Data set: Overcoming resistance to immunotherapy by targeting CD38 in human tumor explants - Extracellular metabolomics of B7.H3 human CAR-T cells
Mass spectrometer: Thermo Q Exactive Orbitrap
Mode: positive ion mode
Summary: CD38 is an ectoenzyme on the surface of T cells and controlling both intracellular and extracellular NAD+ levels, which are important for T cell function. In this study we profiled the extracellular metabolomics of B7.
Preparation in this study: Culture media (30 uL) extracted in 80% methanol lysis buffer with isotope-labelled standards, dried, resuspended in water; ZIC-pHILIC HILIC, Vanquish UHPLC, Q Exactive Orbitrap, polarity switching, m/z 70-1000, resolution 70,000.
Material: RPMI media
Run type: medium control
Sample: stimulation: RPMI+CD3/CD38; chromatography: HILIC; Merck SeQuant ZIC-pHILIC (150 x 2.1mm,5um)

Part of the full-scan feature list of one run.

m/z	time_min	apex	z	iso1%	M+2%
122.084	7.41	8.6e7	-	-	-
116.104	7.43	3.6e6	-	-	-
116.075	7.45	1.0e7	1	13	-
116.077	7.45	4.5e6	-	-	-
116.038	7.45	4.1e6	-	-	-
116.067	7.49	8.7e6	-	-	-
247.092	7.55	1.3e7	1	11	-
189.124	7.55	7.3e6	1	9	-
145.100	7.55	5.1e6	-	-	-
245.066	7.58	6.0e6	1	14	-
124.087	7.58	3.5e6	-	-	-
117.074	7.60	2.1e7	-	-	-
121.065	7.60	4.1e6	1	11	-
182.081	7.62	4.8e8	1	10	1
136.076	7.62	1.4e8	1	0	-
165.055	7.62	1.2e8	1	9	1
123.044	7.62	5.5e7	1	7	-
192.109	7.62	3.9e7	-	-	-
119.049	7.62	2.9e7	1	9	-
147.044	7.62	2.8e7	1	10	-
229.155	7.62	1.3e7	1	13	-
137.079	7.62	1.2e7	1	4	-
118.065	7.62	7.4e6	1	10	-
256.093	7.62	4.0e6	1	13	-
170.093	7.64	1.2e8	1	8	-
263.076	7.64	1.7e7	-	-	-
145.100	7.64	9.5e6	-	-	-
174.085	7.64	8.2e6	-	-	-
121.065	7.66	4.2e6	-	-	-
128.071	7.68	4.9e6	1	7	-
146.081	7.70	3.4e7	1	7	1
118.086	7.70	1.6e7	-	-	-
189.087	7.72	3.4e6	1	9	-
162.113	7.74	2.3e8	-	-	-
104.071	7.74	4.2e6	-	-	-
344.134	7.81	4.0e7	1	17	2
104.071	7.81	6.3e6	-	-	-
124.087	7.81	3.1e6	-	-	-
162.113	7.83	4.5e8	1	7	1
326.123	7.83	1.0e7	1	17	-
148.043	7.83	8.6e6	1	5	4
161.092	7.83	3.3e6	1	13	-
134.081	7.87	3.5e6	-	-	-
219.098	7.89	1.0e7	1	8	-
160.133	7.89	9.6e6	1	9	4
146.118	7.91	3.1e7	1	7	-
234.077	7.91	5.7e6	-	-	-
144.102	7.93	2.1e7	1	8	-
134.081	7.93	4.5e6	1	7	-
217.082	7.95	5.3e6	1	9	-
180.087	7.99	7.5e6	1	7	-
391.102	8.01	3.8e7	1	13	3
203.053	8.01	1.7e7	1	7	1
386.146	8.01	1.7e7	1	13	3
390.106	8.01	1.0e7	-	-	-
407.076	8.01	8.9e6	1	15	5
171.113	8.01	7.9e6	1	9	-
276.144	8.01	4.7e6	1	11	-
204.087	8.01	3.6e6	1	11	-
175.108	8.03	2.0e8	1	8	1
385.150	8.03	4.0e6	-	-	-
279.101	8.04	5.3e6	1	12	6
74.097	8.04	3.8e6	1	6	-
112.076	8.04	3.7e6	1	8	-
332.095	8.08	5.9e6	1	18	-
297.094	8.10	5.5e6	1	11	10
104.071	8.12	2.0e7	1	5	-
148.097	8.12	1.9e7	1	7	-
130.086	8.12	4.6e6	1	7	-
310.113	8.12	4.4e6	1	12	-
392.193	8.14	3.2e6	1	20	-
256.082	8.20	4.4e6	1	12	-
328.106	8.22	1.7e7	1	11	4
249.108	8.22	1.4e7	1	9	-
283.140	8.26	3.6e6	1	12	-
202.082	8.27	9.0e6	1	8	-
166.053	8.31	2.8e8	1	6	4
149.027	8.31	3.1e7	1	6	4
188.035	8.31	1.2e7	1	6	5
118.086	8.31	9.4e6	-	-	-
274.092	8.33	2.0e7	1	13	2
172.067	8.33	7.4e6	-	-	-
291.640	8.33	3.1e6	1	5	-
314.085	8.35	1.1e7	1	12	-
247.129	8.35	8.5e6	1	10	-
309.042	8.35	3.3e6	1	7	-
304.086	8.43	3.3e6	1	6	-
168.077	8.45	2.0e7	1	7	2
214.071	8.45	1.7e7	1	9	-
203.066	8.45	1.1e7	1	6	-
185.056	8.45	3.8e6	1	9	-
90.055	8.47	5.3e6	-	-	-
174.087	8.51	3.2e7	1	7	-
205.068	8.51	2.4e7	1	6	-
229.118	8.51	1.8e7	1	11	1
259.092	8.51	9.7e6	1	12	-
118.086	8.51	8.7e6	-	-	-
132.066	8.51	6.8e6	-	-	-
132.102	8.52	1.7e7	1	7	-
247.140	8.52	1.3e7	1	10	-
217.082	8.52	7.2e6	1	9	-
178.071	8.52	4.1e6	1	8	-
114.091	8.52	3.8e6	1	8	-
244.082	8.54	4.6e7	1	11	1
148.097	8.54	1.2e7	1	7	-
194.103	8.56	1.0e8	1	7	1
212.095	8.56	9.6e7	1	7	4
176.092	8.56	5.1e7	1	7	1
134.081	8.56	4.0e6	1	7	-
239.139	8.56	3.6e6	1	12	-
241.130	8.56	3.4e6	1	12	-
282.118	8.58	5.0e7	1	12	2
264.108	8.58	2.7e7	-	-	-
203.053	8.58	6.7e6	1	6	-
205.118	8.58	5.2e6	1	9	-
246.097	8.58	3.8e6	1	10	-
347.076	8.58	3.4e6	-	-	-
342.120	8.60	9.9e6	1	11	-
391.102	8.60	6.0e6	1	15	-
187.108	8.60	3.9e6	1	8	-
307.026	8.60	3.8e6	-	-	-
302.071	8.62	1.3e7	1	5	3
104.107	8.64	7.1e7	-	-	-
386.146	8.64	2.5e7	1	13	3
385.150	8.64	6.3e6	-	-	-
219.098	8.64	6.1e6	1	8	-
202.035	8.66	6.0e6	1	8	-
294.118	8.72	1.1e7	1	11	2
276.108	8.72	4.2e6	1	13	-
122.071	8.72	3.7e6	-	-	-
264.054	8.77	3.9e6	-	-	-
132.077	8.79	2.3e8	-	-	-
198.097	8.79	1.0e7	1	8	-
180.087	8.79	6.6e6	-	-	-
715.064	8.81	1.5e7	1	8	-
74.060	8.81	1.0e7	-	-	-
709.073	8.81	8.8e6	1	8	-
116.071	8.81	7.3e6	-	-	-
338.050	8.81	5.7e6	-	-	-
446.054	8.81	5.5e6	-	-	-
499.057	8.81	5.0e6	-	-	-
497.060	8.81	4.5e6	-	-	-
158.118	8.81	4.3e6	-	-	-
719.058	8.81	3.7e6	-	-	-
104.107	8.83	9.8e8	1	6	-
86.060	8.83	1.3e7	-	-	-
133.074	8.83	5.2e6	-	-	-
501.054	8.83	4.3e6	-	-	-
102.055	8.85	2.7e7	1	5	-
74.060	8.85	1.6e7	-	-	-
130.050	8.85	9.5e6	1	6	-
310.113	8.85	3.9e6	-	-	-
448.051	8.85	3.5e6	-	-	-
156.077	8.87	9.7e8	1	6	-
104.107	8.87	9.5e8	1	6	-
132.066	8.87	9.3e8	1	3	-
120.066	8.87	1.8e8	1	5	14
110.071	8.87	1.6e8	1	7	-
713.067	8.87	1.9e7	1	8	-
711.070	8.87	1.6e7	1	8	-
118.079	8.87	1.5e7	-	-	-
157.074	8.87	1.0e7	1	9	-
717.061	8.87	8.8e6	-	-	-
125.076	8.87	8.5e6	-	-	-
340.047	8.87	5.5e6	-	-	-
444.057	8.87	4.8e6	-	-	-
105.104	8.87	3.7e6	-	-	-
165.088	8.89	7.9e7	-	-	-
132.076	8.91	1.1e9	1	5	1
258.110	8.91	1.6e8	1	9	1
441.163	8.91	2.0e7	1	19	3
133.074	8.91	1.2e7	-	-	-
292.156	8.91	6.6e6	-	-	-
139.098	8.91	4.6e6	-	-	-
140.082	8.91	3.2e6	-	-	-
132.066	8.93	1.1e9	1	5	1
265.112	8.93	7.5e7	1	13	5
86.060	8.93	4.3e7	1	4	-
114.055	8.93	1.9e7	1	7	-
178.059	8.93	1.1e7	1	11	-
114.066	8.93	1.0e7	1	7	-
144.048	8.93	9.4e6	-	-	-
111.055	8.93	4.6e6	-	-	-
104.111	8.93	4.0e6	-	-	-
156.082	8.94	5.0e6	-	-	-
146.081	8.96	6.7e6	-	-	-
83.060	8.96	4.3e6	-	-	-
164.085	8.96	3.6e6	-	-	-
144.066	9.00	3.9e6	-	-	-
129.066	9.02	9.0e7	1	6	-
90.055	9.02	4.6e7	1	4	-
162.076	9.02	6.2e6	-	-	-
217.130	9.04	1.4e7	-	-	-
164.092	9.04	7.8e6	1	8	-
83.060	9.04	4.4e6	-	-	-
309.129	9.06	5.2e7	1	12	2
105.111	9.06	5.8e6	-	-	-
291.119	9.06	5.5e6	1	13	-
94.062	9.06	4.1e6	-	-	-
229.129	9.06	3.2e6	1	14	-
176.092	9.08	3.8e7	1	7	-
203.053	9.12	2.2e7	1	7	-
297.057	9.14	4.6e7	1	9	8
391.102	9.14	4.0e7	1	14	3
386.146	9.14	2.3e7	1	14	4
390.106	9.14	9.6e6	-	-	-
407.076	9.14	7.3e6	1	14	9
307.026	9.14	5.6e6	1	10	-
385.150	9.14	5.4e6	-	-	-
84.044	9.15	1.4e7	-	-	-
148.061	9.15	3.3e6	-	-	-
101.071	9.17	6.8e6	-	-	-
169.058	9.21	4.4e7	-	-	-
146.093	9.21	3.7e7	1	6	-
152.032	9.21	4.3e6	-	-	-
229.118	9.23	4.0e7	1	12	1
151.048	9.23	6.1e6	-	-	-
185.032	9.23	3.3e6	-	-	-
177.123	9.29	4.0e6	-	-	-
147.077	9.31	1.6e9	1	6	1
130.050	9.31	1.4e9	1	0	1
84.044	9.31	8.0e7	1	5	-
131.053	9.31	7.3e7	1	2	24
171.077	9.31	2.9e7	1	8	-
101.071	9.31	2.2e7	1	6	-
148.073	9.31	1.2e7	-	-	-
146.082	9.33	8.8e6	-	-	-
102.055	9.33	6.1e6	-	-	-
147.081	9.35	8.4e6	-	-	-
130.054	9.35	7.5e6	-	-	-
131.047	9.35	5.2e6	-	-	-
147.123	9.35	3.7e6	-	-	-
130.089	9.35	3.5e6	-	-	-
130.045	9.37	8.6e6	-	-	-
147.068	9.37	5.3e6	-	-	-
128.071	9.37	4.5e6	-	-	-
190.119	9.37	3.5e6	-	-	-
147.071	9.38	1.0e7	-	-	-
130.046	9.38	8.5e6	-	-	-
84.044	9.42	7.3e7	-	-	-
126.022	9.42	4.9e6	-	-	-
87.055	9.44	1.6e7	1	4	-
116.034	9.44	1.1e7	1	5	-
250.092	9.44	4.5e6	1	11	-
133.061	9.46	1.8e8	1	5	1
268.103	9.46	4.9e6	1	11	-
155.043	9.50	1.1e7	1	4	-
116.034	9.50	9.7e6	1	6	-
454.110	9.50	3.5e6	1	18	-
423.111	9.52	7.6e6	1	15	4
90.055	9.52	4.9e6	-	-	-
104.107	9.54	1.7e7	-	-	-
132.077	9.54	1.2e7	-	-	-
309.129	9.54	6.0e6	-	-	-
110.071	9.58	7.1e6	-	-	-
104.071	9.58	3.8e6	-	-	-
161.129	9.58	3.3e6	1	9	-
227.114	9.59	4.5e7	1	10	-
118.086	9.59	6.1e6	-	-	-
203.114	9.61	3.6e7	1	7	-
267.098	9.61	3.6e6	-	-	-
106.050	9.65	2.5e7	-	-	-
162.076	9.67	1.7e7	1	6	-
144.066	9.71	3.9e6	1	6	-
156.077	9.73	9.3e7	1	6	1
132.102	9.73	1.9e7	1	6	-
110.071	9.73	1.2e7	1	7	-
76.039	9.73	8.7e6	1	4	-
165.088	9.73	8.0e6	-	-	-
114.091	9.73	4.6e6	-	-	-
171.113	9.73	3.9e6	-	-	-
106.050	9.75	1.2e8	1	0	1
212.095	9.75	5.7e7	1	7	5
118.061	9.75	1.3e7	1	3	-
88.039	9.75	8.4e6	-	-	-
107.053	9.75	3.8e6	-	-	-
110.057	9.75	3.3e6	-	-	-
175.072	9.77	8.1e6	1	7	-
242.077	9.79	7.5e7	1	9	1
247.140	9.79	2.0e7	1	11	-
291.119	9.79	5.3e6	1	15	-
113.071	9.83	4.4e6	-	-	-
164.074	9.84	5.4e6	1	8	-
116.071	9.84	3.8e6	1	7	-
148.061	9.86	3.7e8	1	6	1
84.044	9.86	1.8e7	1	5	-
154.074	9.86	1.6e7	-	-	-
102.055	9.86	1.5e7	1	5	-
184.074	9.86	8.5e6	1	5	-
131.053	9.86	7.3e6	-	-	-
136.064	9.86	4.8e6	-	-	-
176.103	9.90	1.0e8	1	7	1
113.071	9.90	6.4e6	1	5	-
159.077	9.92	9.0e7	1	7	1
198.085	9.92	9.0e6	1	7	-
116.071	9.92	4.4e6	-	-	-
118.086	9.98	5.4e6	-	-	-
162.076	10.04	1.2e7	1	7	-
220.082	10.04	8.9e6	1	10	-
144.066	10.04	4.3e6	1	8	-
134.045	10.06	5.9e7	1	5	1
88.039	10.06	8.9e6	1	3	-
139.055	10.06	3.1e6	-	-	-
199.044	10.08	6.9e6	1	5	-
309.129	10.08	6.2e6	-	-	-
116.034	10.08	4.5e6	1	4	-
132.077	10.08	3.5e6	-	-	-
120.066	10.11	6.4e6	-	-	-
156.077	10.17	3.9e7	-	-	-
277.151	10.17	1.2e7	1	11	-
118.086	10.17	5.5e6	-	-	-
310.113	10.19	8.3e6	-	-	-
118.086	10.29	6.5e6	-	-	-
166.071	10.31	3.3e8	1	6	1
276.119	10.31	3.4e7	1	11	2
120.066	10.31	1.1e7	1	5	-
309.129	10.33	7.1e6	-	-	-
291.640	10.33	5.7e6	-	-	-
132.066	10.33	4.7e6	-	-	-
132.077	10.33	4.3e6	-	-	-
205.082	10.36	4.1e6	1	8	-
120.066	10.38	9.0e6	-	-	-
176.067	10.40	4.5e6	1	5	-
118.086	10.46	6.3e6	-	-	-
364.122	10.46	3.9e6	-	-	-
309.129	10.48	2.0e7	-	-	-
342.140	10.48	1.7e7	1	14	-
132.066	10.48	9.3e6	1	5	-
132.077	10.48	7.2e6	-	-	-
230.066	10.52	1.2e7	1	11	-
104.071	10.52	3.8e6	-	-	-
275.087	10.52	3.5e6	1	14	-
296.098	10.54	3.2e6	1	12	-
235.093	10.56	3.6e6	1	9	-
263.013	10.58	1.7e7	1	6	8
309.129	10.58	5.7e6	-	-	-
241.031	10.59	3.4e8	1	6	9
249.045	10.59	7.1e6	1	3	9
104.071	10.59	3.6e6	1	7	-
114.091	10.59	3.1e6	-	-	-
260.076	10.67	5.1e6	1	9	-
314.108	10.73	4.0e6	1	10	-
416.861	10.75	7.0e6	1	6	2
218.125	10.77	4.0e6	1	8	-
212.095	10.92	3.5e7	1	8	5
247.140	10.92	4.1e6	1	9	-
441.146	11.06	9.0e6	1	16	3
337.172	11.08	7.1e8	1	13	2
319.161	11.08	1.4e7	1	12	3
335.156	11.08	5.2e6	1	12	101
118.086	11.08	5.1e6	-	-	-
175.144	11.21	2.5e7	1	10	-
130.050	11.23	5.8e6	-	-	-
112.087	11.23	3.1e6	1	5	-
203.150	11.31	7.0e7	1	8	-
233.124	11.33	2.7e7	1	9	1
430.099	11.46	6.8e6	1	12	8
156.077	11.46	5.7e6	-	-	-
277.103	11.52	5.8e6	1	11	-
177.087	11.58	8.5e6	1	6	1
130.098	11.58	5.1e6	1	5	-
370.074	11.58	4.7e6	1	12	7
442.147	11.60	6.7e6	1	19	4
304.162	11.64	5.5e6	1	11	1
205.155	11.70	6.3e6	1	10	-
309.166	11.75	2.0e7	1	13	2
189.160	12.17	1.1e7	1	9	1
133.097	12.50	6.4e7	1	5	1
116.071	12.52	6.5e7	1	6	1
115.087	12.52	1.9e7	1	5	-
161.129	12.72	1.8e7	-	-	-
161.129	12.82	2.3e7	1	8	1
177.087	13.28	1.6e7	-	-	-
156.077	13.30	4.1e6	1	7	-
118.086	13.33	3.4e6	-	-	-
155.127	13.37	5.3e6	-	-	-
130.086	13.49	1.7e8	1	6	-
212.095	13.49	1.8e7	-	-	-
84.081	13.49	1.0e7	1	7	-
358.201	13.51	4.3e6	1	14	-
147.113	13.53	3.0e8	1	0	-
148.116	13.53	2.0e7	1	3	-
155.127	13.53	1.2e7	-	-	-
131.090	13.55	1.1e7	1	3	-
129.102	13.55	8.3e6	1	7	-
137.104	13.59	6.2e6	-	-	-
131.090	13.66	5.7e6	-	-	-
128.071	13.66	3.3e6	-	-	-
130.098	13.80	6.4e6	-	-	-
175.110	13.90	8.2e6	-	-	-
130.098	13.92	1.3e7	-	-	-
116.071	13.92	9.9e6	-	-	-
175.126	13.92	9.7e6	-	-	-
175.127	13.97	1.1e7	-	-	-
116.071	14.01	1.2e7	1	6	-
197.101	14.01	6.7e6	1	10	-
175.119	14.03	1.7e9	1	7	-
349.231	14.03	3.4e7	1	12	-
158.093	14.03	1.9e7	1	6	-
219.109	14.05	8.9e6	1	9	-
